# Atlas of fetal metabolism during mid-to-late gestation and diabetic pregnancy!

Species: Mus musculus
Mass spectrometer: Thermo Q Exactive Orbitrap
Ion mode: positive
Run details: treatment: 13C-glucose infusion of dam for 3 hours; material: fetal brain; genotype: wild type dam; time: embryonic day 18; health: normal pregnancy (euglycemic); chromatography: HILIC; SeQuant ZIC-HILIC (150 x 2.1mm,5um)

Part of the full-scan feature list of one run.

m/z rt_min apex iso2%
167.1540 0.18 2.7e4 -
212.0535 0.23 1.3e4 -
388.3408 0.46 4.5e3 -
627.1142 0.46 4.1e3 -
212.1253 0.57 4.5e4 -
212.0510 0.57 1.7e4 -
300.2012 0.57 5.1e3 -
366.2093 0.57 3.9e3 -
426.1632 0.63 4.6e3 -
205.1180 0.63 4.5e3 -
157.1697 0.69 4.7e4 -
212.0720 0.69 1.6e4 -
359.1211 0.69 5.3e3 -
224.0910 0.69 4.8e3 -
371.3147 0.69 3.8e3 -
171.1701 0.75 9.0e3 -
134.0810 0.75 4.9e3 -
421.1983 0.75 4.2e3 -
89.0714 0.75 4.0e3 -
194.9970 0.80 4.9e3 -
645.1244 0.80 4.9e3 -
278.0834 0.86 4.5e3 -
212.0582 0.91 5.4e4 -
212.1340 0.97 1.8e4 -
422.1833 0.97 6.2e3 -
164.1360 0.97 4.9e3 -
212.0108 1.03 5.7e4 -
212.1391 1.03 1.4e4 -
243.1373 1.03 8.3e3 -
424.1847 1.03 4.8e3 -
212.0907 1.09 1.3e5 -
212.1284 1.09 7.3e4 -
171.1374 1.09 2.3e4 -
154.9900 1.09 7.2e3 -
147.0802 1.09 5.4e3 -
234.1155 1.09 5.3e3 -
262.1235 1.09 5.0e3 -
335.1568 1.09 5.0e3 -
117.0911 1.09 5.0e3 -
241.1442 1.09 4.2e3 -
308.0903 1.14 5.7e3 -
233.9820 1.14 5.4e3 -
104.0745 1.14 5.1e3 -
423.2479 1.14 4.9e3 -
184.9657 1.14 4.6e3 -
91.0545 1.14 4.6e3 -
199.0964 1.14 4.5e3 -
212.0528 1.20 1.8e4 -
236.0809 1.20 4.2e3 -
315.1575 1.26 1.0e5 -
212.1745 1.26 7.8e4 -
212.0864 1.26 5.9e4 -
342.2013 1.31 2.4e4 -
423.1819 1.37 6.4e4 -
918.5759 1.47 1.8e5 -
536.1643 1.47 1.8e5 -
504.4417 1.47 1.7e5 -
718.5374 1.52 1.8e5 -
702.5048 1.52 1.8e5 -
226.2163 1.52 1.7e5 -
85.3957 1.52 1.6e5 -
904.5887 1.52 1.5e5 -
391.2835 1.52 1.5e5 -
81.5056 1.52 1.5e5 -
424.3622 1.52 1.4e5 -
78.5035 1.52 1.2e5 -
84.2847 1.52 1.1e5 -
576.4095 1.52 1.1e5 -
790.5361 1.52 1.1e5 -
299.3587 1.52 9.5e4 -
81.1701 1.52 9.4e4 -
83.0843 1.52 8.2e4 -
380.3364 1.57 1.7e5 -
834.5976 1.57 1.7e5 -
570.4561 1.57 1.7e5 -
153.0907 1.57 1.6e5 -
71.0853 1.57 1.4e5 -
299.2574 1.57 1.3e5 -
532.3839 1.57 1.3e5 -
270.2787 1.57 1.2e5 -
485.2887 1.57 1.2e5 -
384.7713 1.57 1.2e5 -
304.2475 1.57 1.1e5 -
81.6180 1.57 1.1e5 -
468.3890 1.57 1.1e5 -
210.1850 1.57 1.1e5 -
584.4715 1.57 1.0e5 -
70.8198 1.57 1.0e5 -
742.5524 1.57 1.0e5 -
97.1004 1.57 6.3e4 -
452.3939 1.62 1.8e5 -
611.5347 1.62 1.8e5 -
306.2994 1.62 1.7e5 -
619.6121 1.62 1.7e5 -
256.3063 1.62 1.7e5 -
212.2005 1.62 1.7e5 -
356.2787 1.62 1.5e5 -
70.0652 1.62 1.5e5 -
294.2062 1.62 1.4e5 -
296.2946 1.62 1.4e5 -
731.6038 1.62 1.2e5 -
128.1068 1.62 1.1e5 -
84.6201 1.62 1.1e5 -
196.1694 1.62 1.0e5 -
433.3302 1.62 9.8e4 -
738.5792 1.62 9.5e4 -
135.0803 1.62 9.4e4 -
95.0848 1.62 9.4e4 -
496.4200 1.67 1.8e5 -
254.2476 1.67 1.7e5 -
336.3100 1.67 1.6e5 -
403.1743 1.67 1.6e5 -
729.5889 1.67 1.5e5 -
589.5654 1.67 1.4e5 -
280.3260 1.67 1.2e5 -
247.2339 1.67 1.2e5 -
284.2404 1.67 1.0e5 -
299.4409 1.67 9.6e4 -
272.1852 1.67 9.5e4 -
135.1167 1.67 8.8e4 -
426.3566 1.72 1.9e5 -
256.2180 1.72 1.6e5 -
256.1548 1.72 1.5e5 -
283.1169 1.72 1.4e5 -
311.3050 1.72 1.2e5 -
336.2502 1.77 1.6e5 -
236.1126 1.77 1.5e5 -
242.1746 1.77 1.3e5 -
256.3707 1.77 1.3e5 -
338.2659 1.77 1.1e5 -
398.3256 1.77 1.1e5 -
585.5316 1.77 1.1e5 -
248.2448 1.77 8.0e4 -
210.1485 1.82 1.9e5 -
300.2894 1.82 1.5e5 -
372.3101 1.82 1.5e5 -
155.1064 1.82 1.4e5 -
370.2944 1.82 1.0e5 -
240.2317 1.82 9.9e4 -
246.2297 1.82 6.1e4 -
245.1857 1.87 1.8e5 -
224.1641 1.87 1.8e5 -
221.1644 1.87 1.4e5 -
266.2053 1.87 1.1e5 -
180.1017 1.87 1.1e5 -
109.1013 1.87 1.0e5 -
256.3729 1.87 9.1e4 -
316.2941 1.87 5.9e4 -
292.2113 1.92 1.5e5 -
283.1746 1.92 1.4e5 -
117.0910 1.92 1.2e5 -
193.1432 1.92 1.1e5 -
89.0601 1.92 1.1e5 -
518.3204 1.92 6.9e4 -
246.2423 1.97 1.5e5 -
158.1174 1.97 1.4e5 -
185.1170 1.97 1.2e5 -
167.1063 1.97 9.9e4 -
261.1206 1.97 7.1e4 -
176.1278 1.97 6.4e4 -
91.2860 1.97 6.2e4 -
199.1440 1.97 5.4e4 -
139.1115 2.02 1.3e5 -
229.1543 2.02 1.2e5 -
216.1593 2.02 1.2e5 -
343.3142 2.02 9.8e4 -
203.1653 2.02 9.2e4 -
257.1488 2.02 7.7e4 -
121.1012 2.02 6.6e4 -
246.2171 2.02 5.5e4 -
172.0966 2.02 5.1e4 -
383.3260 2.07 1.4e5 -
203.1387 2.07 1.3e5 -
423.1822 2.07 6.2e4 -
280.2159 2.07 4.1e4 -
194.1172 2.12 1.8e5 -
146.1174 2.12 1.7e5 -
125.0710 2.12 1.1e5 -
152.0471 2.12 9.9e4 -
212.0151 2.12 8.4e4 -
212.1047 2.12 6.2e4 -
320.2342 2.12 5.7e4 -
251.1022 2.12 5.6e4 -
383.2167 2.12 5.1e4 -
376.3417 2.12 4.7e4 -
162.0581 2.12 3.8e4 -
144.1018 2.12 3.7e4 -
89.1078 2.12 3.7e4 -
212.1284 2.18 1.1e5 -
151.0963 2.18 9.6e4 -
462.2971 2.18 6.5e4 -
197.0933 2.18 6.1e4 -
156.1018 2.18 5.9e4 -
162.1123 2.18 3.1e4 -
173.1284 2.23 1.3e5 -
212.1766 2.23 9.9e4 -
130.0862 2.23 8.6e4 -
168.1228 2.23 7.4e4 -
192.1234 2.23 6.8e4 -
209.0686 2.23 6.5e4 -
